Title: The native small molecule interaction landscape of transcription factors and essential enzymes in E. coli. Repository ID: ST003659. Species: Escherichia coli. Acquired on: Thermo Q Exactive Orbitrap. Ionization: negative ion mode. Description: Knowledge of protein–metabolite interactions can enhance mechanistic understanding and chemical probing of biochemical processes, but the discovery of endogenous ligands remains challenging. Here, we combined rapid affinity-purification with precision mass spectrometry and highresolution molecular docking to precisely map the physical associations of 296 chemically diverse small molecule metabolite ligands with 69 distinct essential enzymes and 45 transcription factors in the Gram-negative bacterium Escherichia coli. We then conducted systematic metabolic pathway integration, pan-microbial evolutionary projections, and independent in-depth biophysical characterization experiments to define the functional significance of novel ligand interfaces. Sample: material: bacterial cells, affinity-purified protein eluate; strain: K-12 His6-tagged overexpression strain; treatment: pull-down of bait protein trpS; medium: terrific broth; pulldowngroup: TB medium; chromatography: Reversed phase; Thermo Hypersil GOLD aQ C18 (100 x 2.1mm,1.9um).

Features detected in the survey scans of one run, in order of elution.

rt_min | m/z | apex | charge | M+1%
1.03 | 173.117 | 7.9e4 | - | -
1.03 | 257.139 | 7.6e4 | - | -
1.03 | 163.039 | 7.6e4 | - | -
1.05 | 207.138 | 1.2e5 | - | -
1.05 | 206.118 | 8.9e4 | - | -
1.13 | 124.982 | 1.3e5 | - | -
1.13 | 710.746 | 1.2e5 | - | -
1.13 | 1032.646 | 1.1e5 | - | -
1.17 | 648.772 | 1.3e5 | - | -
1.19 | 196.966 | 9.0e4 | - | -
1.21 | 476.836 | 1.2e5 | - | -
1.21 | 233.102 | 1.1e5 | - | -
1.23 | 230.927 | 1.2e5 | - | -
1.23 | 165.076 | 1.1e5 | - | -
1.23 | 166.039 | 1.1e5 | - | -
1.23 | 520.845 | 6.8e4 | - | -
1.25 | 135.893 | 1.2e5 | - | -
1.25 | 454.351 | 9.9e4 | - | -
1.25 | 119.034 | 7.1e4 | - | -
1.25 | 305.919 | 6.8e4 | - | -
1.25 | 169.031 | 6.4e4 | - | -
1.25 | 471.837 | 6.3e4 | - | -
1.29 | 133.049 | 9.5e4 | - | -
1.29 | 132.899 | 6.4e4 | - | -
1.31 | 244.874 | 9.6e4 | - | -
1.31 | 321.914 | 6.1e4 | - | -
1.31 | 456.802 | 5.4e4 | - | -
1.33 | 221.102 | 7.5e4 | - | -
1.33 | 390.831 | 6.6e4 | - | -
1.33 | 147.065 | 5.8e4 | - | -
1.35 | 136.961 | 6.7e4 | - | -
1.37 | 350.838 | 4.6e4 | - | -
1.39 | 284.867 | 9.6e4 | - | -
1.39 | 203.055 | 4.2e4 | - | -
1.43 | 138.909 | 2.9e4 | - | -
1.45 | 147.029 | 6.3e4 | - | -
1.45 | 219.087 | 4.5e4 | - | -
1.45 | 217.071 | 4.4e4 | - | -
1.45 | 259.118 | 3.9e4 | - | -
1.45 | 179.091 | 3.1e4 | - | -
1.45 | 189.039 | 2.8e4 | - | -
1.45 | 247.082 | 2.7e4 | - | -
1.47 | 145.086 | 5.9e4 | - | -
1.47 | 203.091 | 5.3e4 | - | -
1.47 | 229.071 | 2.6e4 | - | -
1.49 | 112.998 | 3.4e4 | - | -
1.49 | 137.034 | 2.5e4 | - | -
1.53 | 214.108 | 1.2e5 | - | -
1.53 | 245.102 | 4.5e4 | - | -
1.53 | 114.935 | 2.1e4 | - | -
1.53 | 182.081 | 2.0e4 | - | -
1.55 | 215.092 | 1.2e5 | - | -
1.55 | 277.129 | 8.5e4 | - | -
1.55 | 214.832 | 2.8e4 | - | -
1.55 | 169.848 | 2.8e4 | - | -
1.55 | 180.951 | 2.2e4 | - | -
1.55 | 167.850 | 1.9e4 | - | -
1.57 | 198.040 | 5.7e4 | - | -
1.57 | 289.129 | 4.4e4 | - | -
1.57 | 261.134 | 3.1e4 | - | -
1.57 | 168.029 | 3.1e4 | - | -
1.57 | 202.071 | 2.1e4 | - | -
1.59 | 126.091 | 4.3e4 | - | -
1.59 | 228.087 | 2.0e4 | - | -
1.59 | 177.055 | 1.8e4 | - | -
1.61 | 170.081 | 1.1e5 | - | -
1.61 | 152.034 | 5.0e4 | - | -
1.61 | 959.667 | 1.9e4 | - | -
1.61 | 171.029 | 1.7e4 | - | -
1.61 | 139.050 | 1.5e4 | - | -
1.63 | 237.134 | 1.8e4 | - | -
1.65 | 156.920 | 5.7e4 | - | -
1.65 | 146.081 | 3.3e4 | - | -
1.65 | 144.073 | 2.0e4 | - | -
1.70 | 979.664 | 2.3e4 | - | -
1.70 | 158.933 | 2.1e4 | - | -
1.70 | 190.943 | 2.1e4 | - | -
1.70 | 911.699 | 1.8e4 | - | -
1.72 | 223.118 | 1.5e4 | - | -
1.74 | 214.942 | 2.1e4 | - | -
1.76 | 109.039 | 2.1e4 | - | -
1.76 | 984.677 | 1.9e4 | - | -
1.76 | 234.932 | 1.7e4 | - | -
1.78 | 314.899 | 1.6e4 | - | -
1.82 | 168.019 | 1.6e4 | - | -
1.82 | 348.387 | 1.5e4 | - | -
1.84 | 542.808 | 1.9e4 | - | -
1.84 | 209.154 | 1.3e4 | - | -
1.89 | 113.034 | 3.1e4 | - | -
1.89 | 190.980 | 2.1e4 | - | -
1.89 | 858.718 | 1.7e4 | - | -
1.93 | 174.949 | 2.2e4 | - | -
1.93 | 206.897 | 1.3e4 | - | -
1.95 | 280.880 | 2.6e4 | - | -
1.95 | 215.009 | 1.5e4 | - | -
1.97 | 283.155 | 1.5e4 | - | -
1.97 | 143.914 | 1.3e4 | - | -
1.99 | 306.859 | 2.4e4 | - | -
1.99 | 638.770 | 2.0e4 | - | -
1.99 | 141.029 | 1.4e4 | - | -
1.99 | 188.100 | 1.3e4 | - | -
2.04 | 640.779 | 1.8e4 | - | -
2.04 | 946.662 | 1.7e4 | - | -
2.04 | 673.765 | 1.7e4 | - | -
2.04 | 207.102 | 1.5e4 | - | -
2.04 | 116.938 | 1.3e4 | - | -
2.04 | 180.951 | 1.1e4 | - | -
2.08 | 137.891 | 1.8e4 | - | -
2.10 | 585.788 | 1.5e4 | - | -
2.10 | 297.959 | 1.2e4 | - | -
2.12 | 244.905 | 9.4e4 | - | -
2.12 | 204.912 | 6.4e4 | - | -
2.12 | 178.933 | 5.8e4 | - | -
2.12 | 350.870 | 4.6e4 | - | -
2.12 | 522.805 | 2.4e4 | - | -
2.12 | 408.854 | 2.1e4 | - | -
2.12 | 620.783 | 2.0e4 | - | -
2.12 | 693.762 | 1.5e4 | - | -
2.12 | 221.118 | 1.1e4 | - | -
2.14 | 310.877 | 4.5e4 | - | -
2.14 | 138.940 | 2.9e4 | - | -
2.14 | 182.930 | 2.2e4 | - | -
2.14 | 840.698 | 2.0e4 | - | -
2.14 | 134.023 | 1.1e4 | - | -
2.18 | 200.941 | 1.6e4 | - | -
2.21 | 416.842 | 4.6e4 | - | -
2.21 | 240.887 | 3.8e4 | - | -
2.21 | 284.898 | 2.1e4 | - | -
2.21 | 193.923 | 1.9e4 | - | -
2.21 | 648.770 | 1.2e4 | - | -
2.21 | 179.107 | 1.1e4 | - | -
2.23 | 214.908 | 2.9e4 | - | -
2.23 | 734.734 | 1.5e4 | - | -
2.25 | 456.834 | 2.6e4 | - | -
2.25 | 628.770 | 2.3e4 | - | -
2.25 | 558.780 | 1.5e4 | - | -
2.25 | 1381.968 | 1.4e4 | - | -
2.25 | 293.175 | 1.3e4 | - | -
2.25 | 225.076 | 1.2e4 | - | -
2.25 | 144.029 | 1.1e4 | - | -
2.27 | 562.798 | 2.4e4 | - | -
2.27 | 142.899 | 1.1e4 | - | -
2.27 | 668.762 | 1.1e4 | - | -
2.27 | 285.270 | 9.5e3 | - | -
2.29 | 192.925 | 2.4e4 | - | -
2.29 | 214.188 | 1.0e4 | - | -
2.29 | 149.096 | 9.8e3 | - | -
2.31 | 215.905 | 4.0e4 | - | -
2.31 | 116.958 | 3.2e4 | - | -
2.31 | 242.883 | 1.8e4 | - | -
2.33 | 130.925 | 2.2e4 | - | -
2.33 | 223.097 | 1.2e4 | - | -
2.33 | 309.170 | 1.2e4 | - | -
2.33 | 123.055 | 1.0e4 | - | -
2.33 | 166.983 | 9.9e3 | - | -
2.33 | 144.054 | 9.4e3 | - | -
2.36 | 160.948 | 1.5e4 | - | -
2.36 | 186.084 | 1.3e4 | - | -
2.36 | 186.121 | 1.1e4 | - | -
2.40 | 215.164 | 1.6e4 | - | -
2.40 | 134.922 | 1.2e4 | - | -
2.40 | 132.065 | 1.2e4 | - | -
2.40 | 129.029 | 1.1e4 | - | -
2.42 | 231.175 | 1.4e4 | - | -
2.42 | 285.134 | 1.3e4 | - | -
2.42 | 664.744 | 1.2e4 | - | -
2.42 | 131.045 | 1.1e4 | - | -
2.44 | 282.948 | 1.3e4 | - | -
2.46 | 200.894 | 1.9e4 | - | -
2.46 | 452.816 | 1.6e4 | - | -
2.46 | 242.212 | 1.3e4 | - | -
2.48 | 321.870 | 1.9e4 | - | -
2.48 | 234.932 | 1.4e4 | - | -
2.48 | 208.934 | 1.0e4 | - | -
2.48 | 197.987 | 9.9e3 | - | -
2.51 | 281.878 | 3.2e4 | - | -
2.51 | 126.091 | 1.3e4 | - | -
2.51 | 168.910 | 1.2e4 | - | -
2.51 | 216.903 | 1.1e4 | - | -
2.51 | 144.029 | 9.4e3 | - | -
2.51 | 201.131 | 9.1e3 | - | -
2.53 | 346.852 | 2.4e4 | - | -
2.53 | 386.845 | 1.6e4 | - | -
2.53 | 330.308 | 1.5e4 | - | -
2.55 | 153.966 | 8.5e3 | - | -
2.57 | 283.118 | 1.2e4 | - | -
2.59 | 109.941 | 1.2e4 | - | -
2.61 | 282.875 | 1.1e4 | - | -
2.61 | 176.935 | 1.0e4 | - | -
2.63 | 132.065 | 1.5e4 | - | -
2.63 | 492.808 | 1.4e4 | - | -
2.63 | 193.107 | 1.0e4 | - | -
2.65 | 109.028 | 1.6e4 | - | -
2.65 | 125.899 | 1.6e4 | - | -
2.65 | 355.340 | 1.3e4 | - | -
2.65 | 196.024 | 1.1e4 | - | -
2.65 | 180.066 | 9.9e3 | - | -
2.68 | 197.902 | 1.5e4 | - | -
2.68 | 149.933 | 1.4e4 | - | -
2.70 | 233.924 | 1.1e4 | - | -
2.70 | 236.173 | 1.0e4 | - | -
2.72 | 211.170 | 1.5e4 | - | -
2.74 | 189.127 | 1.6e4 | - | -
2.74 | 281.160 | 1.4e4 | - | -
2.74 | 119.049 | 1.1e4 | - | -
2.76 | 270.812 | 5.6e4 | - | -
2.76 | 178.071 | 4.4e4 | - | -
2.76 | 162.076 | 2.8e4 | - | -
2.76 | 147.044 | 1.1e4 | - | -
2.76 | 204.970 | 1.1e4 | - | -
2.76 | 311.223 | 9.8e3 | - | -
2.78 | 356.000 | 1.3e4 | - | -
2.80 | 118.050 | 2.9e4 | - | -
2.80 | 224.077 | 2.9e4 | - | -
2.80 | 127.014 | 1.7e4 | - | -
2.80 | 282.948 | 1.3e4 | - | -
2.80 | 191.070 | 1.2e4 | - | -
2.80 | 123.055 | 1.1e4 | - | -
2.80 | 298.247 | 1.1e4 | - | -
2.80 | 179.107 | 1.1e4 | - | -
2.80 | 214.152 | 1.0e4 | - | -
2.83 | 225.185 | 1.8e4 | - | -
2.83 | 250.144 | 1.6e4 | - | -
2.83 | 123.027 | 1.1e4 | - | -
2.83 | 107.016 | 1.1e4 | - | -
2.85 | 1381.969 | 1.4e4 | - | -
2.85 | 263.113 | 1.4e4 | - | -
2.85 | 249.098 | 1.1e4 | - | -
2.85 | 201.039 | 1.1e4 | - | -
2.87 | 114.055 | 3.2e4 | - | -
2.87 | 169.015 | 1.4e4 | - | -
2.89 | 320.872 | 1.5e4 | - | -
2.89 | 107.049 | 1.1e4 | - | -
2.91 | 149.096 | 1.2e4 | - | -
2.91 | 269.176 | 1.2e4 | - | -
2.91 | 181.013 | 1.1e4 | - | -
2.93 | 125.898 | 1.7e4 | - | -
2.93 | 197.987 | 1.3e4 | - | -
2.93 | 227.986 | 9.8e3 | - | -
2.95 | 134.060 | 1.3e4 | - | -
2.95 | 356.000 | 1.1e4 | - | -
2.98 | 131.045 | 1.2e4 | - | -
3.00 | 226.071 | 1.4e4 | - | -
3.02 | 133.065 | 1.5e4 | - | -
3.02 | 132.065 | 1.3e4 | - | -
3.04 | 153.966 | 1.3e4 | - | -
3.04 | 207.102 | 1.3e4 | - | -
3.06 | 269.078 | 2.5e4 | - | -
3.06 | 300.018 | 1.6e4 | - | -
3.06 | 456.802 | 1.3e4 | - | -
3.06 | 281.139 | 1.2e4 | - | -
3.06 | 176.894 | 1.2e4 | - | -
3.06 | 1281.975 | 1.1e4 | - | -
3.06 | 211.060 | 1.1e4 | - | -
3.06 | 313.165 | 1.1e4 | - | -
3.08 | 214.188 | 1.2e4 | - | -
3.08 | 242.212 | 1.1e4 | - | -
3.10 | 204.087 | 1.3e4 | - | -
3.13 | 167.107 | 1.4e4 | - | -
3.15 | 117.044 | 1.6e4 | - | -
3.15 | 186.084 | 1.4e4 | - | -
3.15 | 251.128 | 1.3e4 | - | -
3.17 | 237.134 | 1.8e4 | - | -
3.19 | 144.073 | 1.9e4 | - | -
3.19 | 201.149 | 1.4e4 | - | -
3.19 | 233.190 | 1.4e4 | - | -
3.19 | 355.340 | 1.2e4 | - | -
3.21 | 211.060 | 1.2e4 | - | -
3.21 | 107.049 | 1.1e4 | - | -
3.23 | 170.045 | 5.0e4 | - | -
3.23 | 125.899 | 5.0e4 | - | -
3.23 | 240.124 | 1.7e4 | - | -
3.23 | 157.013 | 1.4e4 | - | -
3.23 | 216.095 | 1.1e4 | - | -
3.25 | 130.058 | 2.6e4 | - | -
3.25 | 116.042 | 1.5e4 | - | -
3.25 | 245.066 | 1.4e4 | - | -
3.25 | 161.063 | 1.3e4 | - | -
3.27 | 180.066 | 1.9e4 | - | -
3.27 | 258.134 | 1.5e4 | - | -
3.27 | 132.899 | 1.5e4 | - | -
3.27 | 132.065 | 1.4e4 | - | -
3.27 | 149.096 | 1.2e4 | - | -
3.30 | 125.899 | 5.7e4 | - | -
3.30 | 181.050 | 1.8e4 | - | -
3.30 | 261.098 | 1.8e4 | - | -
3.30 | 237.087 | 1.7e4 | - | -
3.30 | 314.033 | 1.7e4 | - | -
3.30 | 152.985 | 1.3e4 | - | -
3.30 | 188.100 | 1.2e4 | - | -
3.30 | 195.050 | 1.2e4 | - | -
3.32 | 149.951 | 2.5e4 | - | -
3.32 | 150.956 | 1.8e4 | - | -
3.32 | 196.061 | 1.6e4 | - | -
3.34 | 127.002 | 1.8e4 | - | -
3.36 | 250.144 | 1.5e4 | - | -
3.36 | 186.157 | 1.2e4 | - | -
3.38 | 255.160 | 1.7e4 | - | -
3.38 | 189.127 | 1.4e4 | - | -
3.40 | 242.103 | 1.8e4 | - | -
3.40 | 169.069 | 1.4e4 | - | -
3.40 | 134.046 | 1.3e4 | - | -
3.40 | 242.212 | 1.1e4 | - | -
3.42 | 230.103 | 5.8e4 | - | -
3.42 | 235.118 | 2.1e4 | - | -
3.42 | 144.054 | 1.4e4 | - | -
3.42 | 137.096 | 1.3e4 | - | -
3.42 | 247.118 | 1.3e4 | - | -
3.42 | 144.990 | 1.1e4 | - | -
3.45 | 117.045 | 1.5e4 | - | -
3.47 | 187.115 | 1.6e4 | - | -
3.47 | 222.040 | 1.6e4 | - | -
3.47 | 199.006 | 1.4e4 | - | -
3.49 | 223.097 | 1.4e4 | - | -
3.49 | 301.165 | 1.2e4 | - | -
3.49 | 214.942 | 1.2e4 | - | -
3.51 | 188.092 | 2.7e4 | - | -
3.51 | 247.082 | 1.6e4 | - | -
3.51 | 297.134 | 1.4e4 | - | -
3.51 | 214.907 | 1.3e4 | - | -
3.53 | 152.107 | 3.0e4 | - | -
3.53 | 197.902 | 1.1e4 | - | -
3.55 | 293.175 | 1.5e4 | - | -
3.55 | 193.050 | 1.2e4 | - | -
3.57 | 116.024 | 1.2e4 | - | -
3.57 | 149.079 | 1.2e4 | - | -
3.59 | 247.170 | 4.9e4 | - | -
3.59 | 231.175 | 3.9e4 | - | -
3.59 | 270.215 | 1.6e4 | - | -
3.59 | 271.227 | 1.6e4 | - | -
3.62 | 256.082 | 2.7e4 | - | -
3.62 | 160.896 | 2.4e4 | - | -
3.62 | 120.900 | 1.8e4 | - | -
3.62 | 158.992 | 1.8e4 | - | -
3.62 | 233.924 | 1.6e4 | - | -
3.62 | 247.118 | 1.2e4 | - | -
3.64 | 182.045 | 3.5e4 | - | -
3.64 | 303.144 | 2.6e4 | - | -
3.64 | 231.123 | 1.3e4 | - | -
3.66 | 125.899 | 7.1e4 | - | -
3.66 | 291.145 | 5.9e4 | - | -
3.66 | 116.906 | 5.1e4 | - | -
3.66 | 118.903 | 4.6e4 | - | -
3.66 | 293.124 | 3.2e4 | - | -
3.66 | 226.071 | 2.1e4 | - | -
3.66 | 305.124 | 2.1e4 | - | -
3.66 | 245.066 | 1.5e4 | - | -
3.68 | 128.070 | 2.3e4 | - | -
3.68 | 270.135 | 2.1e4 | - | -
3.68 | 319.139 | 2.0e4 | - | -
3.68 | 317.124 | 1.7e4 | - | -
3.68 | 144.054 | 1.4e4 | - | -
3.68 | 277.165 | 1.4e4 | - | -
3.68 | 224.092 | 1.4e4 | - | -
3.68 | 195.050 | 1.3e4 | - | -
3.70 | 328.049 | 1.7e4 | - | -
3.70 | 162.981 | 1.6e4 | - | -
3.70 | 133.065 | 1.5e4 | - | -
3.72 | 123.007 | 3.8e4 | - | -
3.72 | 233.190 | 1.4e4 | - | -
3.74 | 125.034 | 2.3e4 | - | -
3.74 | 281.160 | 1.7e4 | - | -
3.74 | 150.063 | 1.7e4 | - | -
3.74 | 341.288 | 1.6e4 | - | -
3.74 | 201.149 | 1.4e4 | - | -
3.74 | 148.039 | 1.1e4 | - | -
3.77 | 167.034 | 5.7e4 | - | -
3.79 | 226.994 | 3.2e4 | - | -
3.79 | 307.139 | 2.1e4 | - | -
3.79 | 436.844 | 1.8e4 | - | -
3.79 | 1381.968 | 1.5e4 | - | -
3.79 | 134.023 | 1.3e4 | - | -
3.79 | 147.047 | 1.2e4 | - | -
3.81 | 239.067 | 1.7e4 | - | -
3.81 | 293.175 | 1.3e4 | - | -
3.83 | 188.100 | 1.8e4 | - | -
3.83 | 233.924 | 1.3e4 | - | -
3.85 | 334.150 | 3.9e4 | - | -
3.85 | 297.134 | 1.8e4 | - | -
3.85 | 271.228 | 1.3e4 | - | -
3.85 | 145.040 | 1.3e4 | - | -
3.87 | 335.171 | 1.2e5 | 1 | 17
3.87 | 275.150 | 2.1e4 | - | -
3.87 | 171.011 | 2.0e4 | - | -
3.87 | 169.069 | 1.8e4 | - | -
3.87 | 211.060 | 1.5e4 | - | -
3.89 | 151.042 | 1.8e4 | - | -
3.89 | 171.847 | 1.5e4 | - | -
3.89 | 330.308 | 1.5e4 | - | -
3.89 | 117.044 | 1.4e4 | - | -
3.89 | 134.060 | 1.3e4 | - | -
3.91 | 436.845 | 1.4e4 | - | -
3.91 | 231.123 | 1.4e4 | - | -
3.91 | 186.084 | 1.2e4 | - | -
3.96 | 363.166 | 1.5e4 | - | -
4.00 | 325.165 | 3.5e4 | - | -
4.00 | 137.096 | 1.4e4 | - | -
4.02 | 154.964 | 1.2e4 | - | -
4.02 | 356.000 | 1.1e4 | - | -
4.04 | 245.139 | 1.5e4 | - | -
